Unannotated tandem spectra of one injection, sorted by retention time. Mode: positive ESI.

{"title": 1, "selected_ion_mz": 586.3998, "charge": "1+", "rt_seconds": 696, "peak_list": [
  {"x": 400.799, "abundance": 115},
  {"x": 430.305, "abundance": 51},
  {"x": 431.305, "abundance": 131},
  {"x": 445.132, "abundance": 90},
  {"x": 479.983, "abundance": 62},
  {"x": 487.339, "abundance": 999},
  {"x": 488.738, "abundance": 127},
  {"x": 505.429, "abundance": 197},
  {"x": 523.349, "abundance": 311},
  {"x": 526.260, "abundance": 204},
  {"x": 527.220, "abundance": 62},
  {"x": 532.104, "abundance": 102},
  {"x": 536.125, "abundance": 450},
  {"x": 541.438, "abundance": 266},
  {"x": 543.290, "abundance": 62},
  {"x": 568.202, "abundance": 240},
  {"x": 569.461, "abundance": 401},
  {"x": 570.759, "abundance": 119}
]}

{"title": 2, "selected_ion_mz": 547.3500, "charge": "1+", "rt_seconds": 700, "peak_list": [
  {"x": 177.064, "abundance": 90},
  {"x": 270.245, "abundance": 32},
  {"x": 340.985, "abundance": 52},
  {"x": 362.441, "abundance": 80},
  {"x": 442.307, "abundance": 73},
  {"x": 459.315, "abundance": 31},
  {"x": 487.281, "abundance": 200},
  {"x": 488.419, "abundance": 60},
  {"x": 489.331, "abundance": 36},
  {"x": 491.250, "abundance": 31},
  {"x": 501.576, "abundance": 62},
  {"x": 502.384, "abundance": 178},
  {"x": 515.269, "abundance": 63},
  {"x": 528.373, "abundance": 34},
  {"x": 529.395, "abundance": 550},
  {"x": 530.396, "abundance": 999},
  {"x": 538.290, "abundance": 157},
  {"x": 538.996, "abundance": 32}
]}

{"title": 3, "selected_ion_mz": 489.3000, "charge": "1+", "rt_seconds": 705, "peak_list": [
  {"x": 263.046, "abundance": 23},
  {"x": 319.108, "abundance": 56},
  {"x": 320.111, "abundance": 168},
  {"x": 321.114, "abundance": 125},
  {"x": 375.169, "abundance": 108},
  {"x": 376.173, "abundance": 629},
  {"x": 377.176, "abundance": 999},
  {"x": 400.988, "abundance": 27},
  {"x": 432.236, "abundance": 32},
  {"x": 433.239, "abundance": 135}
]}

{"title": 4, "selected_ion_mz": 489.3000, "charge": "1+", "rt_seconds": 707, "peak_list": [
  {"x": 376.166, "abundance": 79},
  {"x": 377.148, "abundance": 121},
  {"x": 431.464, "abundance": 26},
  {"x": 432.283, "abundance": 295},
  {"x": 433.203, "abundance": 999},
  {"x": 433.910, "abundance": 47}
]}

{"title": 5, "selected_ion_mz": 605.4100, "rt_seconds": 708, "peak_list": [
  {"x": 265.260, "abundance": 51},
  {"x": 529.323, "abundance": 23},
  {"x": 545.341, "abundance": 44},
  {"x": 546.463, "abundance": 213},
  {"x": 547.387, "abundance": 999},
  {"x": 549.286, "abundance": 44},
  {"x": 560.388, "abundance": 20},
  {"x": 562.486, "abundance": 21},
  {"x": 587.422, "abundance": 27},
  {"x": 588.486, "abundance": 98}
]}

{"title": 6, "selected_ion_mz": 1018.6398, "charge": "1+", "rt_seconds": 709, "peak_list": [
  {"x": 531.301, "abundance": 716},
  {"x": 532.334, "abundance": 999},
  {"x": 533.220, "abundance": 99},
  {"x": 830.678, "abundance": 22},
  {"x": 924.766, "abundance": 30},
  {"x": 1000.626, "abundance": 51}
]}

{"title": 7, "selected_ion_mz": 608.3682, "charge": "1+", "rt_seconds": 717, "peak_list": [
  {"x": 184.023, "abundance": 300},
  {"x": 267.173, "abundance": 440},
  {"x": 423.356, "abundance": 274},
  {"x": 467.378, "abundance": 351},
  {"x": 478.357, "abundance": 298},
  {"x": 526.484, "abundance": 269},
  {"x": 537.044, "abundance": 544},
  {"x": 545.448, "abundance": 469},
  {"x": 546.801, "abundance": 302},
  {"x": 547.799, "abundance": 328},
  {"x": 549.488, "abundance": 547},
  {"x": 550.469, "abundance": 393},
  {"x": 552.383, "abundance": 335},
  {"x": 553.359, "abundance": 417},
  {"x": 558.075, "abundance": 999},
  {"x": 563.399, "abundance": 777},
  {"x": 590.398, "abundance": 728},
  {"x": 591.509, "abundance": 696}
]}

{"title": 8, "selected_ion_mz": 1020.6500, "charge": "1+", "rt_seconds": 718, "peak_list": [
  {"x": 295.720, "abundance": 139},
  {"x": 310.319, "abundance": 121},
  {"x": 461.139, "abundance": 112},
  {"x": 533.312, "abundance": 439},
  {"x": 537.587, "abundance": 89},
  {"x": 608.547, "abundance": 78},
  {"x": 868.393, "abundance": 109},
  {"x": 899.161, "abundance": 148},
  {"x": 921.429, "abundance": 573},
  {"x": 933.857, "abundance": 267},
  {"x": 934.965, "abundance": 93},
  {"x": 960.751, "abundance": 96},
  {"x": 964.600, "abundance": 88},
  {"x": 965.650, "abundance": 152},
  {"x": 969.612, "abundance": 215},
  {"x": 988.675, "abundance": 103},
  {"x": 1002.912, "abundance": 206},
  {"x": 1020.662, "abundance": 999}
]}

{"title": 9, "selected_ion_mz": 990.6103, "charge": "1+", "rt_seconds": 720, "peak_list": [
  {"x": 363.148, "abundance": 224},
  {"x": 487.174, "abundance": 232},
  {"x": 494.354, "abundance": 212},
  {"x": 496.405, "abundance": 307},
  {"x": 504.475, "abundance": 289},
  {"x": 532.856, "abundance": 328},
  {"x": 599.537, "abundance": 305},
  {"x": 869.770, "abundance": 999},
  {"x": 871.585, "abundance": 422},
  {"x": 891.872, "abundance": 209},
  {"x": 903.487, "abundance": 295},
  {"x": 929.683, "abundance": 214},
  {"x": 940.500, "abundance": 205},
  {"x": 946.882, "abundance": 224},
  {"x": 947.860, "abundance": 291},
  {"x": 949.086, "abundance": 206},
  {"x": 954.443, "abundance": 276},
  {"x": 972.672, "abundance": 779}
]}

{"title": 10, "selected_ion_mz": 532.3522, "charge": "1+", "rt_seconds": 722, "peak_list": [
  {"x": 319.107, "abundance": 40},
  {"x": 375.170, "abundance": 999},
  {"x": 431.232, "abundance": 778},
  {"x": 487.295, "abundance": 271},
  {"x": 532.353, "abundance": 55}
]}

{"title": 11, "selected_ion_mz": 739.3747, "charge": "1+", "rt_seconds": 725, "peak_list": [
  {"x": 274.154, "abundance": 999},
  {"x": 275.159, "abundance": 427},
  {"x": 355.169, "abundance": 77},
  {"x": 545.342, "abundance": 295},
  {"x": 554.501, "abundance": 212},
  {"x": 605.598, "abundance": 74},
  {"x": 641.516, "abundance": 197},
  {"x": 657.818, "abundance": 96},
  {"x": 664.334, "abundance": 83},
  {"x": 673.498, "abundance": 607},
  {"x": 674.364, "abundance": 108},
  {"x": 676.356, "abundance": 104},
  {"x": 679.402, "abundance": 132},
  {"x": 693.451, "abundance": 90},
  {"x": 704.581, "abundance": 93},
  {"x": 721.313, "abundance": 343},
  {"x": 722.472, "abundance": 140},
  {"x": 723.615, "abundance": 79}
]}

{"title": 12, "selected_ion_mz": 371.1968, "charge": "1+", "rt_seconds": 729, "peak_list": [
  {"x": 101.059, "abundance": 70},
  {"x": 116.968, "abundance": 28},
  {"x": 159.020, "abundance": 298},
  {"x": 165.030, "abundance": 28},
  {"x": 183.041, "abundance": 8},
  {"x": 195.035, "abundance": 131},
  {"x": 211.051, "abundance": 30},
  {"x": 215.082, "abundance": 372},
  {"x": 268.949, "abundance": 11},
  {"x": 271.145, "abundance": 8},
  {"x": 310.996, "abundance": 10},
  {"x": 329.006, "abundance": 8},
  {"x": 371.197, "abundance": 999}
]}

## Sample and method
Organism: Mus musculus
Instrument: LTQ Orbitrap Velos
Time: 2 days
Material: lung
Method: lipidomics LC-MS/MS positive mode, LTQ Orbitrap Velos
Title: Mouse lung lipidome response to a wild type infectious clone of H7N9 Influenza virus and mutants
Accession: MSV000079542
